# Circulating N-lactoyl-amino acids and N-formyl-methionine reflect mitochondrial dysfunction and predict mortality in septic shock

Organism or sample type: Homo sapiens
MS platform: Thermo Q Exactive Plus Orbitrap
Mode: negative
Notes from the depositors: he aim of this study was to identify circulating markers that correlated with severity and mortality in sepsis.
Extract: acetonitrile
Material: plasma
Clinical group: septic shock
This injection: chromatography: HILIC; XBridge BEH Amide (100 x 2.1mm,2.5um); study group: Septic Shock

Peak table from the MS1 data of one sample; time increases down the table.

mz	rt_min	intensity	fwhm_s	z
276.950	8.69	5.0e4	220	-
320.914	8.73	4.6e4	221	-
91.030	8.79	2.2e5	47	-
200.955	8.79	6.7e4	214	-
73.030	8.84	5.3e5	56	-
313.004	8.86	5.1e4	72	-
190.932	8.86	4.0e4	13	-
116.929	8.88	6.3e5	107	-
605.895	8.88	4.4e4	49	-
174.947	8.92	5.9e5	47	-
191.011	8.92	1.2e5	47	-
345.016	8.92	4.0e4	42	-
508.001	8.98	7.8e4	51	-
88.988	9.00	3.9e5	111	-
344.013	9.00	8.3e4	51	-
479.928	9.00	3.9e4	38	-
262.955	9.03	7.5e4	223	-
344.023	9.03	4.5e4	61	-
248.023	9.07	4.8e4	48	-
294.993	9.09	1.7e5	57	-
343.973	9.09	1.2e5	57	-
273.891	9.09	6.8e4	75	-
133.014	9.11	7.5e5	105	-
190.036	9.13	2.9e5	78	1
463.954	9.13	2.3e5	72	-
461.965	9.13	1.1e5	60	-
583.913	9.13	7.9e4	67	-
342.000	9.15	1.1e6	57	1
425.998	9.15	2.1e5	65	-
688.997	9.15	5.2e4	42	-
372.970	9.15	4.1e4	47	-
300.005	9.17	7.0e4	47	-
710.979	9.17	4.8e4	44	-
293.997	9.17	4.5e4	50	-
73.030	9.19	5.1e5	34	-
485.936	9.19	1.1e5	53	-
561.931	9.19	7.2e4	58	-
190.018	9.19	6.6e4	93	-
465.990	9.19	6.1e4	61	-
292.087	9.22	2.4e5	70	-
112.040	9.22	1.4e5	156	-
344.017	9.22	1.2e5	62	-
191.108	9.22	5.0e4	6	-
191.013	9.24	1.2e5	24	-
191.011	9.28	1.1e5	40	-
567.939	9.28	5.8e4	52	-
91.030	9.34	2.1e5	23	-
92.035	9.36	7.5e5	362	-
200.986	9.36	1.8e5	138	-
91.030	9.81	2.0e5	22	-
191.011	10.03	7.9e4	25	-
196.984	10.03	4.4e4	203	-
380.935	10.12	6.7e4	230	-
91.030	10.18	1.9e5	16	-
191.011	10.18	6.6e4	39	-
364.961	10.25	9.6e4	232	-
198.984	10.25	5.5e4	255	-
282.958	10.27	2.3e5	241	-
298.932	10.27	1.6e5	236	-
78.959	10.31	6.3e5	14	-
286.974	10.44	5.2e4	178	-
360.935	10.55	4.7e4	229	-
345.015	10.57	4.5e4	179	-
91.030	10.66	1.8e5	14	-
263.013	10.68	9.8e4	254	-
122.025	10.72	6.3e4	10	-
328.984	10.72	6.1e4	211	-
247.990	10.79	4.8e4	72	-
305.023	11.03	7.5e4	367	-
78.959	11.07	6.0e5	38	-
191.012	11.07	6.2e4	63	-
278.932	11.09	7.3e4	235	-
122.025	11.11	5.9e4	13	-
223.020	11.18	1.6e5	380	-
276.895	11.18	5.5e4	266	-
174.947	11.20	7.1e5	127	-
256.950	11.20	7.9e4	255	-
91.030	11.29	1.5e5	20	-
122.025	11.29	6.7e4	16	-
174.947	11.35	7.2e5	7	-
175.947	11.40	4.7e4	247	-
191.011	11.42	6.1e4	31	-
174.947	11.44	7.7e5	149	-
116.929	11.46	1.2e6	220	-
78.959	11.55	5.9e5	5	-
196.895	11.55	4.0e4	116	-
254.913	11.61	5.8e4	277	-
78.959	11.63	5.8e5	20	-
191.011	11.66	6.7e4	29	-
252.924	11.68	2.9e5	131	-
330.902	11.68	7.6e4	122	-
122.025	11.68	7.0e4	18	-
105.047	11.68	6.1e4	446	-
234.914	11.76	1.7e5	133	-
191.011	11.79	5.9e4	55	-
246.950	11.85	9.2e4	255	-
312.891	11.87	9.1e4	122	-
78.959	11.94	5.2e5	26	-
91.030	12.18	1.3e5	14	-
91.030	12.27	1.3e5	22	-
191.012	12.35	5.7e4	46	-
78.959	12.46	4.7e5	37	-
191.011	12.55	4.7e4	24	-
344.006	12.64	7.9e4	149	-
91.030	12.70	1.1e5	26	-
191.011	12.79	4.0e4	29	-
173.957	13.38	5.2e5	236	-
116.929	13.40	1.1e6	32	-
91.030	13.40	1.3e5	30	-
273.891	13.47	1.4e5	99	-
143.916	13.47	1.1e5	113	-
255.881	13.64	5.6e4	96	-
351.869	13.64	4.6e4	51	-
91.030	13.67	1.3e5	20	-
236.971	13.80	6.0e4	100	-
135.030	13.86	1.2e5	14	-
234.976	13.89	1.9e5	140	-
172.950	13.91	4.8e4	55	-
293.176	14.10	3.9e5	10	1
288.909	14.10	1.4e5	132	-
370.869	14.10	1.0e5	98	-
467.141	14.10	7.4e4	8	1
364.889	14.10	5.8e4	121	-
94.981	14.19	5.8e5	58	-
265.148	14.19	1.8e5	4	-
311.169	14.21	2.3e5	4	-
325.184	14.21	2.2e5	5	1
227.202	14.21	1.3e5	5	-
241.217	14.21	8.3e4	5	-
222.968	14.21	6.0e4	103	-
271.228	14.21	4.6e4	4	-
297.244	14.21	4.6e4	6	-
299.259	14.21	4.4e4	5	-
106.041	14.23	1.6e5	22	-
339.200	14.23	9.6e4	6	-
281.249	14.23	8.3e4	5	-
91.030	14.26	4.7e5	17	-
118.041	14.26	1.7e5	19	-
220.971	14.26	1.5e5	122	-
352.213	14.26	1.4e5	6	-
120.057	14.26	1.2e5	16	-
130.041	14.26	1.1e5	12	-
116.025	14.26	8.2e4	13	-
144.057	14.26	8.1e4	10	-
132.057	14.26	6.9e4	16	-
269.249	14.26	5.4e4	5	-
235.122	14.26	5.4e4	5	-
173.957	14.28	8.4e5	50	-
142.041	14.28	8.2e4	10	-
122.025	14.28	7.7e4	152	-
229.002	14.28	5.8e4	47	-
156.057	14.28	4.9e4	9	-
192.911	14.32	1.4e5	234	-
227.005	14.34	7.1e5	81	1
285.990	14.34	8.8e4	49	-
166.984	14.36	1.2e6	79	-
292.946	14.36	3.0e5	121	-
244.961	14.36	1.6e5	81	-
135.030	14.36	1.1e5	58	-
196.903	14.36	1.1e5	236	-
391.289	14.36	8.9e4	9	1
168.981	14.36	8.6e4	60	-
336.964	14.36	6.6e4	51	-
313.066	14.36	5.6e4	32	-
293.945	14.36	4.4e4	99	-
305.927	14.36	4.2e4	62	-
328.984	14.36	4.0e4	32	-
228.005	14.39	6.8e4	70	1
350.861	14.39	6.3e4	226	1
214.969	14.39	4.5e4	102	-
330.990	14.39	4.4e4	48	-
172.950	14.41	6.2e4	39	-
274.880	14.41	4.4e4	149	-
196.910	14.41	4.3e4	107	-
232.979	14.43	1.1e6	139	-
304.928	14.43	1.9e5	73	-
257.016	14.43	9.9e4	61	-
74.025	14.43	6.9e4	23	-
329.031	14.43	5.1e4	49	-
164.012	14.43	4.3e4	40	-
167.983	14.47	1.3e5	79	-
181.010	14.51	3.9e5	56	-
246.981	14.51	1.6e5	53	-
262.955	14.51	7.5e4	56	-
232.925	14.54	1.1e6	125	-
233.978	14.54	1.2e5	117	-
234.922	14.54	1.0e5	116	-
286.974	14.54	4.4e4	52	-
316.982	14.54	4.3e4	53	-
118.918	14.56	5.2e4	31	-
172.964	14.64	5.8e4	56	-
198.991	14.71	1.0e5	64	-
315.042	14.73	7.5e5	52	1
313.053	14.73	6.7e4	39	-
374.328	14.73	6.2e4	10	-
255.960	14.73	4.4e4	45	-
374.895	14.73	4.3e4	45	-
233.924	14.75	1.6e5	125	-
74.025	14.75	6.5e4	10	-
172.966	14.75	6.2e4	98	-
175.954	14.75	4.0e4	74	-
256.961	14.80	2.2e5	56	-
136.936	14.80	4.4e4	75	-
154.947	14.82	1.2e6	90	-
119.017	14.82	1.1e6	27	-
173.957	14.82	9.5e5	52	1
292.892	14.82	3.5e5	75	-
286.912	14.82	3.2e5	140	-
311.902	14.82	1.0e5	81	-
293.891	14.82	7.1e4	73	-
348.935	14.82	6.8e4	38	-
287.912	14.82	5.2e4	119	-
178.984	14.82	5.0e4	61	-
174.955	14.84	6.6e5	113	-
310.902	14.84	4.9e5	87	-
197.994	14.84	1.4e5	58	-
418.902	14.84	1.4e5	48	-
334.939	14.84	8.6e4	51	1
294.888	14.84	5.0e4	61	-
312.899	14.86	6.5e4	74	-
254.961	14.88	3.5e5	60	-
156.944	14.88	8.1e4	81	-
276.943	14.88	6.4e4	51	-
155.947	14.90	1.3e5	88	-
278.997	14.90	5.1e4	56	-
248.987	14.93	9.9e4	57	-
270.935	14.99	5.6e4	61	-
172.952	14.99	5.2e4	14	-
440.885	14.99	4.8e4	39	-
74.025	15.10	7.6e4	22	-
